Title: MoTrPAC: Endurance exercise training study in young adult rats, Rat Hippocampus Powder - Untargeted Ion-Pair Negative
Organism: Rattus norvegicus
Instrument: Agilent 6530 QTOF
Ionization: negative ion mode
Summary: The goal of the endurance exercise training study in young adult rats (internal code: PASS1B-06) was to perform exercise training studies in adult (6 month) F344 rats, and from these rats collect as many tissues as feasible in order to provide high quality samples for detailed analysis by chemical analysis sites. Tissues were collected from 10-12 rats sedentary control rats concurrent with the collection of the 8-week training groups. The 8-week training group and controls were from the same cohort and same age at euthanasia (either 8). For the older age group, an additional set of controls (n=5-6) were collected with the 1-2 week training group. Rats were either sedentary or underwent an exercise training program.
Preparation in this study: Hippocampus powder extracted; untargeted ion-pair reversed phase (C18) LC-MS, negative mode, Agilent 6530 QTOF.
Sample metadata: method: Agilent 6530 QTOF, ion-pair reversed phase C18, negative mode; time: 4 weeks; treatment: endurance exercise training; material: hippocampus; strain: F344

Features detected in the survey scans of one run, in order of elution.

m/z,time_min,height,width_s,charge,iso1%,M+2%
772.547,15.31,1.4e3,4,-,-,-
728.596,15.31,1.2e3,10,-,-,-
724.302,15.33,4.9e3,7,1,29,-
718.354,15.33,4.7e3,9,1,32,-
1134.656,15.33,4.5e3,6,1,47,-
227.202,15.33,4.3e3,5,-,-,-
540.333,15.33,3.0e3,7,-,-,-
803.329,15.33,2.2e3,8,1,33,-
1131.681,15.33,2.2e3,6,1,71,-
806.306,15.33,2.1e3,9,1,44,-
806.500,15.33,1.9e3,7,1,49,-
309.205,15.33,1.8e3,6,-,-,-
820.515,15.33,1.4e3,8,1,60,-
800.354,15.33,1.2e3,9,-,-,-
1026.318,15.33,1.2e3,16,-,-,-
143.992,15.35,3.3e3,12,-,-,-
809.281,15.35,2.9e3,8,1,37,-
351.221,15.35,1.9e3,6,-,-,-
544.280,15.35,1.7e3,7,-,-,-
381.246,15.35,1.2e3,8,-,-,-
888.305,15.35,1.1e3,10,-,-,-
618.300,15.35,1.1e3,8,-,-,-
1045.666,15.36,3.0e3,7,1,62,29
484.364,15.36,2.6e3,7,-,-,-
1067.649,15.36,1.6e3,11,1,77,-
569.343,15.36,1.6e3,12,-,-,-
1052.335,15.36,1.5e3,13,1,74,50
141.017,15.36,1.3e3,16,-,-,-
624.315,15.36,1.3e3,7,-,-,-
664.381,15.36,1.3e3,10,-,-,-
894.260,15.36,1.2e3,10,-,-,-
891.284,15.36,1.1e3,6,-,-,-
1030.353,15.38,4.4e3,9,1,49,21
713.396,15.38,2.1e3,7,1,37,-
566.367,15.38,1.8e3,7,-,-,-
696.405,15.38,1.7e3,5,-,-,-
827.251,15.38,1.6e3,7,-,-,-
667.623,15.38,1.6e3,13,-,-,-
710.424,15.38,1.6e3,5,-,-,-
1152.626,15.38,1.5e3,8,-,-,-
321.211,15.38,1.4e3,8,-,-,-
608.359,15.38,1.3e3,7,1,61,-
732.620,15.38,1.1e3,21,-,-,-
785.413,15.38,1.1e3,8,-,-,-
1023.487,15.38,1.1e3,14,-,-,-
572.317,15.40,4.0e3,8,1,36,-
973.626,15.40,3.8e3,6,1,64,-
389.309,15.40,3.2e3,27,-,-,-
1058.605,15.40,2.3e3,6,1,49,-
421.237,15.40,1.6e3,7,-,-,-
742.272,15.40,1.5e3,9,-,-,-
683.391,15.40,1.4e3,9,-,-,-
1143.581,15.40,1.3e3,11,-,-,-
112.986,15.40,1.2e3,39,-,-,-
487.341,15.40,1.1e3,9,-,-,-
613.288,15.41,2.2e3,9,-,-,-
678.398,15.41,1.6e3,13,-,-,-
699.383,15.41,1.6e3,7,-,-,-
988.158,15.41,1.5e3,8,-,-,-
999.640,15.43,3.2e3,5,1,48,-
729.386,15.43,3.2e3,7,1,41,-
648.250,15.43,2.8e3,7,1,32,-
506.324,15.43,2.0e3,8,-,-,-
903.181,15.43,1.9e3,6,-,-,-
750.319,15.43,1.8e3,8,-,-,-
818.203,15.43,1.7e3,8,-,-,-
1073.138,15.43,1.3e3,6,-,-,-
680.412,15.43,1.3e3,9,-,-,-
1101.709,15.43,1.2e3,6,-,-,-
698.264,15.43,1.1e3,7,-,-,-
1178.180,15.45,4.5e3,8,1,37,-
1189.663,15.45,3.0e3,7,1,70,28
667.356,15.45,2.6e3,7,-,-,-
395.248,15.45,2.0e3,6,-,-,-
747.343,15.45,2.0e3,5,1,48,-
1084.619,15.45,1.9e3,6,1,55,-
552.335,15.45,1.8e3,10,-,-,-
774.566,15.45,1.6e3,8,1,55,-
435.252,15.45,1.5e3,8,-,-,-
696.375,15.45,1.4e3,8,-,-,-
835.296,15.45,1.1e3,9,-,-,-
846.524,15.45,1.1e3,7,-,-,-
511.305,15.46,2.4e3,6,-,-,-
630.377,15.46,1.9e3,9,-,-,-
744.369,15.46,1.8e3,6,-,-,-
933.555,15.46,1.5e3,4,-,-,-
566.354,15.46,1.5e3,8,-,-,-
718.345,15.46,1.1e3,7,-,-,-
633.352,15.48,3.0e3,8,1,41,-
491.240,15.48,2.9e3,5,1,31,-
821.434,15.48,2.4e3,6,-,-,-
822.435,15.48,2.1e3,7,-,-,-
338.196,15.48,2.0e3,7,-,-,-
335.221,15.48,1.9e3,9,-,-,-
603.439,15.48,1.5e3,5,-,-,-
497.189,15.48,1.4e3,6,-,-,-
512.309,15.48,1.4e3,18,-,-,-
576.218,15.48,1.3e3,5,-,-,-
509.146,15.48,1.3e3,5,-,-,-
1049.502,15.48,1.1e3,7,1,65,-
677.455,15.50,3.7e3,5,1,50,-
494.214,15.50,3.3e3,6,-,-,-
253.217,15.50,3.2e3,9,-,-,-
655.472,15.50,2.9e3,5,-,-,-
984.150,15.50,2.9e3,6,-,-,-
823.570,15.50,1.8e3,5,-,-,-
439.275,15.50,1.7e3,5,-,-,-
457.401,15.50,1.6e3,6,-,-,-
769.277,15.51,3.5e3,6,1,41,-
681.371,15.51,2.6e3,6,1,52,-
939.229,15.51,2.5e3,5,-,-,-
681.323,15.51,2.4e3,5,1,39,-
1194.161,15.51,1.3e3,7,-,-,-
602.344,15.51,1.1e3,10,-,-,-
494.326,15.51,1.1e3,7,-,-,-
679.400,15.51,1.1e3,7,-,-,-
725.324,15.53,2.5e3,7,1,54,-
854.254,15.53,2.3e3,6,1,52,-
1109.189,15.53,1.9e3,6,-,-,-
1024.208,15.53,1.7e3,5,-,-,-
930.500,15.53,1.4e3,20,-,-,-
518.288,15.53,1.3e3,9,-,-,-
654.366,15.53,1.2e3,6,-,-,-
483.300,15.53,1.2e3,7,-,-,-
653.454,15.55,4.7e3,4,-,-,-
521.261,15.55,3.8e3,7,1,31,-
608.322,15.55,1.9e3,7,1,52,-
861.172,15.55,1.7e3,6,-,-,-
537.322,15.55,1.6e3,7,-,-,-
725.398,15.55,1.3e3,7,-,-,-
578.348,15.55,1.1e3,13,-,-,-
470.257,15.56,4.6e3,10,-,-,-
691.216,15.56,2.9e3,6,-,-,-
606.238,15.56,2.8e3,7,-,-,-
544.283,15.56,2.2e3,13,-,-,-
776.193,15.56,2.0e3,6,-,-,-
579.440,15.56,1.5e3,6,-,-,-
707.389,15.56,1.5e3,10,-,-,-
946.150,15.56,1.4e3,7,1,43,-
1116.103,15.56,1.2e3,6,-,-,-
558.260,15.58,3.9e3,6,1,38,-
637.195,15.58,2.6e3,5,-,-,-
1037.681,15.58,2.0e3,4,1,64,-
762.506,15.58,1.7e3,4,-,-,-
557.395,15.58,1.6e3,5,-,-,-
726.393,15.58,1.4e3,5,-,-,-
643.237,15.58,1.3e3,6,-,-,-
698.389,15.58,1.3e3,12,-,-,-
736.406,15.58,1.2e3,13,-,-,-
555.191,15.60,4.3e3,7,1,29,-
549.243,15.60,4.2e3,7,1,20,-
796.436,15.60,4.0e3,8,1,49,25
799.411,15.60,3.5e3,6,1,43,-
558.166,15.60,3.1e3,6,-,-,-
631.255,15.60,2.8e3,6,-,-,-
1040.656,15.60,2.6e3,6,1,79,-
634.220,15.60,2.3e3,7,-,-,-
640.168,15.60,1.8e3,7,1,46,-
793.461,15.60,1.7e3,7,1,54,-
883.541,15.60,1.7e3,5,-,-,-
884.388,15.60,1.4e3,5,-,-,-
552.217,15.61,4.9e3,8,1,38,-
485.144,15.61,4.8e3,8,1,28,43
609.278,15.61,3.4e3,8,1,34,-
390.267,15.61,2.9e3,6,-,-,-
881.417,15.61,1.7e3,6,1,63,-
801.216,15.61,1.5e3,6,-,-,-
541.327,15.61,1.3e3,10,-,-,-
886.193,15.61,1.3e3,7,-,-,-
1049.843,15.61,1.2e3,7,-,-,-
1056.147,15.61,1.1e3,4,-,-,-
971.865,15.63,1.7e3,9,1,66,54
723.377,15.63,1.4e3,7,-,-,-
812.589,15.63,1.3e3,10,-,-,-
939.522,15.63,1.3e3,39,-,-,-
520.312,15.63,1.3e3,11,-,-,-
609.349,15.63,1.2e3,8,-,-,-
788.521,15.65,4.9e3,6,1,45,16
511.305,15.65,2.9e3,7,-,-,-
873.503,15.65,1.7e3,7,1,52,31
365.236,15.65,1.3e3,7,-,-,-
905.515,15.65,1.3e3,36,-,-,-
601.419,15.66,3.8e3,6,1,37,-
571.336,15.66,3.4e3,7,-,-,-
568.355,15.66,3.1e3,11,1,33,-
626.306,15.66,2.3e3,8,-,-,-
902.525,15.66,1.1e3,25,-,-,-
637.353,15.66,1.1e3,4,-,-,-
1142.119,15.68,4.6e3,8,1,33,-
389.300,15.68,4.5e3,5,-,-,-
925.605,15.68,3.8e3,5,1,46,18
947.587,15.68,3.3e3,4,1,60,-
629.281,15.68,2.5e3,7,1,34,-
1032.565,15.68,2.4e3,6,1,57,-
1117.543,15.68,2.0e3,6,1,67,-
711.285,15.68,1.3e3,7,-,-,-
364.211,15.70,4.6e3,7,-,-,-
361.236,15.70,4.1e3,7,-,-,-
581.456,15.70,2.2e3,5,-,-,-
446.214,15.70,2.1e3,7,-,-,-
443.240,15.70,1.8e3,7,-,-,-
650.366,15.70,1.5e3,10,-,-,-
739.419,15.70,1.3e3,7,-,-,-
921.507,15.70,1.2e3,30,-,-,-
567.343,15.71,3.9e3,7,-,-,-
634.338,15.71,3.5e3,8,1,42,-
998.168,15.71,2.4e3,5,-,-,-
564.367,15.71,2.3e3,12,-,-,-
572.336,15.71,2.0e3,11,-,-,-
438.299,15.71,1.5e3,7,-,-,-
912.490,15.71,1.2e3,34,-,-,-
719.311,15.71,1.2e3,6,-,-,-
948.524,15.71,1.1e3,27,-,-,-
472.004,15.75,1.6e3,19,-,-,-
923.525,15.76,1.6e3,20,1,85,-
650.265,15.76,1.5e3,6,-,-,-
728.594,15.76,1.2e3,31,-,-,-
945.510,15.76,1.2e3,37,-,-,-
628.319,15.76,1.2e3,9,-,-,-
805.441,15.78,3.7e3,6,1,48,27
952.399,15.78,2.4e3,8,1,59,-
565.287,15.78,1.9e3,6,-,-,-
769.436,15.78,1.2e3,6,-,-,-
928.545,15.78,1.1e3,10,-,-,-
627.430,15.78,1.1e3,6,-,-,-
480.310,15.80,4.9e3,7,-,-,-
543.342,15.80,4.2e3,9,1,44,-
464.312,15.80,2.7e3,7,-,-,-
540.367,15.80,2.4e3,8,1,40,-
1010.237,15.80,2.0e3,8,-,-,-
798.274,15.80,1.2e3,6,-,-,-
965.534,15.80,1.1e3,24,1,50,-
925.261,15.81,2.7e3,8,-,-,-
755.308,15.81,2.5e3,9,1,43,-
667.358,15.81,1.4e3,8,-,-,-
963.524,15.81,1.3e3,8,-,-,-
868.499,15.81,1.3e3,24,-,-,-
826.488,15.81,1.2e3,28,-,-,-
484.277,15.81,1.1e3,39,-,-,-
670.331,15.83,4.1e3,9,-,-,-
840.285,15.83,3.0e3,9,-,-,-
953.042,15.83,1.9e3,15,-,-,-
1180.195,15.83,1.6e3,8,-,-,-
1095.217,15.83,1.6e3,9,1,47,-
947.525,15.83,1.5e3,37,-,-,-
390.000,15.83,1.3e3,15,-,-,-
415.307,15.85,2.2e3,7,-,-,-
465.321,15.85,1.4e3,5,-,-,-
771.445,15.85,1.3e3,6,-,-,-
329.249,15.86,3.2e3,7,1,32,-
506.326,15.86,2.0e3,7,-,-,-
1122.997,15.86,1.9e3,18,-,-,-
402.297,15.86,1.1e3,34,-,-,-
905.552,15.86,1.1e3,8,-,-,-
596.356,15.88,3.5e3,7,1,34,-
486.876,15.88,3.1e3,21,-,-,-
877.497,15.88,2.6e3,6,1,49,23
566.382,15.88,1.8e3,10,-,-,-
1032.369,15.88,1.4e3,8,-,-,-
569.358,15.90,3.2e3,9,1,45,-
701.401,15.90,3.2e3,6,1,45,-
611.371,15.90,2.6e3,7,-,-,-
898.506,15.90,1.7e3,18,-,-,-
907.530,15.91,2.3e3,15,-,-,-
305.249,15.91,2.3e3,7,-,-,-
698.424,15.91,1.7e3,7,-,-,-
751.414,15.91,1.2e3,8,-,-,-
786.378,15.91,1.1e3,6,-,-,-
610.373,15.93,2.7e3,11,-,-,-
712.440,15.93,1.8e3,9,-,-,-
800.393,15.93,1.4e3,6,-,-,-
495.305,15.93,1.2e3,8,-,-,-
896.492,15.93,1.1e3,23,-,-,-
1124.208,15.93,1.1e3,13,-,-,-
715.417,15.95,4.4e3,7,1,41,16
552.352,15.95,2.7e3,8,-,-,-
949.535,15.95,1.2e3,21,-,-,-
387.252,15.95,1.1e3,12,-,-,-
820.220,15.96,5.1e3,6,1,30,-
905.198,15.96,4.2e3,8,1,33,-
990.175,15.96,4.1e3,6,1,38,-
283.264,15.96,1.9e3,9,-,-,-
574.335,15.96,1.3e3,10,1,38,-
647.290,15.96,1.3e3,8,-,-,-
1012.181,15.96,1.2e3,7,1,62,-
1075.154,15.98,3.4e3,6,1,24,18
1160.129,15.98,2.9e3,6,1,36,-
644.320,15.98,1.5e3,8,-,-,-
562.312,16.00,4.5e3,7,1,30,-
1088.651,16.00,2.7e3,6,1,51,-
415.309,16.00,1.7e3,5,-,-,-
1003.673,16.01,4.4e3,6,1,53,-
562.357,16.01,2.5e3,10,1,39,-
1173.629,16.01,1.7e3,6,1,66,-
789.444,16.01,1.5e3,5,-,-,-
749.358,16.03,1.8e3,12,1,48,-
837.310,16.03,1.6e3,9,1,37,-
1193.692,16.05,4.5e3,7,1,60,23
425.188,16.05,3.1e3,9,1,29,-
752.330,16.05,2.3e3,10,1,42,-
949.539,16.05,1.5e3,14,-,-,-
849.482,16.05,1.2e3,9,-,-,-
790.447,16.05,1.2e3,4,-,-,-
860.598,16.06,3.4e3,5,1,61,-
863.573,16.06,3.1e3,7,1,44,-
508.340,16.06,2.4e3,8,1,20,-
811.677,16.06,2.1e3,6,1,51,-
568.359,16.06,1.4e3,9,-,-,-
834.333,16.06,1.2e3,8,-,-,-
946.570,16.06,1.1e3,8,-,-,-
501.241,16.08,2.6e3,9,1,40,-
437.144,16.08,2.0e3,7,-,-,-
506.326,16.08,1.6e3,11,1,41,-
923.862,16.08,1.5e3,8,1,70,41
948.550,16.08,1.4e3,10,-,-,-
586.224,16.08,1.3e3,9,-,-,-
586.531,16.08,1.2e3,6,-,-,-
615.459,16.10,4.4e3,7,1,41,-
504.216,16.10,3.1e3,9,1,30,-
618.432,16.10,2.6e3,7,1,35,-
589.193,16.10,1.4e3,9,-,-,-
700.434,16.10,1.3e3,6,-,-,-
608.393,16.11,3.6e3,9,1,38,-
420.241,16.11,2.6e3,6,-,-,-
507.191,16.11,2.2e3,7,1,23,-
590.348,16.13,1.6e3,6,-,-,-
696.346,16.13,1.4e3,8,1,45,-
866.300,16.15,1.6e3,8,1,38,-
644.448,16.15,1.2e3,6,-,-,-
559.471,16.16,4.9e3,6,1,44,-
804.614,16.16,3.6e3,8,1,68,-
537.488,16.16,3.3e3,7,1,43,-
641.472,16.16,1.7e3,3,-,-,-
907.530,16.18,3.4e3,8,1,48,-
416.242,16.18,2.8e3,8,1,44,-
951.281,16.18,1.2e3,9,1,45,-
413.268,16.20,2.6e3,7,-,-,-
527.258,16.20,2.2e3,8,-,-,-
611.544,16.20,1.9e3,8,1,57,-
1122.996,16.20,1.7e3,34,-,-,-
669.460,16.20,1.7e3,5,-,-,-
533.207,16.20,1.4e3,10,1,50,-
498.245,16.20,1.1e3,8,-,-,-
635.502,16.21,3.9e3,6,1,39,-
670.463,16.21,3.3e3,7,1,53,-
530.233,16.21,2.9e3,8,1,36,-
732.452,16.21,2.0e3,8,-,-,-
463.160,16.21,1.8e3,10,-,-,-
465.156,16.21,1.1e3,7,-,-,-
949.879,16.21,1.1e3,9,-,-,-
445.255,16.23,5.0e3,9,1,35,-
451.204,16.23,3.3e3,8,1,37,-
667.489,16.23,3.1e3,7,1,56,-
615.213,16.23,1.1e3,5,-,-,-
923.557,16.26,1.1e3,6,-,-,-
1059.157,16.28,1.7e3,9,-,-,-
1039.229,16.28,1.1e3,24,-,-,-
1144.135,16.30,1.7e3,7,-,-,-
1124.207,16.30,1.3e3,10,-,-,-
634.270,16.31,4.1e3,7,1,24,-
974.178,16.31,2.9e3,7,1,24,-
889.201,16.31,2.8e3,8,1,33,-
804.225,16.31,2.5e3,9,-,-,-
933.541,16.31,2.1e3,22,-,-,-
1038.019,16.31,2.0e3,14,-,-,-
868.064,16.31,1.9e3,32,2,76,-
719.248,16.33,3.0e3,8,1,47,-
435.287,16.33,1.1e3,6,-,-,-
546.317,16.35,1.7e3,10,1,47,-
494.328,16.36,1.7e3,18,-,-,-
810.493,16.36,1.2e3,33,-,-,-
915.531,16.36,1.2e3,16,-,-,-
1077.142,16.36,1.1e3,16,-,-,-
568.316,16.36,1.1e3,32,-,-,-
401.899,16.38,3.5e3,30,-,-,-
492.319,16.38,1.9e3,14,-,-,-
569.357,16.38,1.4e3,15,-,-,-
495.298,16.38,1.2e3,19,-,-,-
1060.498,16.38,1.1e3,9,-,-,-
444.316,16.40,2.0e3,6,1,38,-
828.501,16.40,1.1e3,40,-,-,-
1049.009,16.41,2.0e3,6,2,64,-
231.944,16.41,1.7e3,38,-,-,-
887.560,16.41,1.1e3,10,-,-,-
490.329,16.41,1.1e3,9,-,-,-
791.588,16.43,1.2e3,10,-,-,-
1102.478,16.43,1.1e3,6,1,58,-
443.248,16.45,2.0e3,9,1,26,-
506.243,16.45,1.1e3,9,-,-,-
467.287,16.46,1.4e3,13,-,-,-
859.510,16.46,1.1e3,16,-,-,-
889.525,16.48,2.2e3,9,1,81,-
913.577,16.48,1.4e3,8,1,93,-
307.264,16.50,1.8e3,9,-,-,-
886.562,16.50,1.5e3,24,-,-,-
854.519,16.51,1.2e3,42,1,57,79
861.503,16.53,3.4e3,7,1,59,24
819.552,16.53,1.7e3,9,-,-,-
580.342,16.53,1.6e3,8,-,-,-
399.322,16.53,1.2e3,31,-,-,-
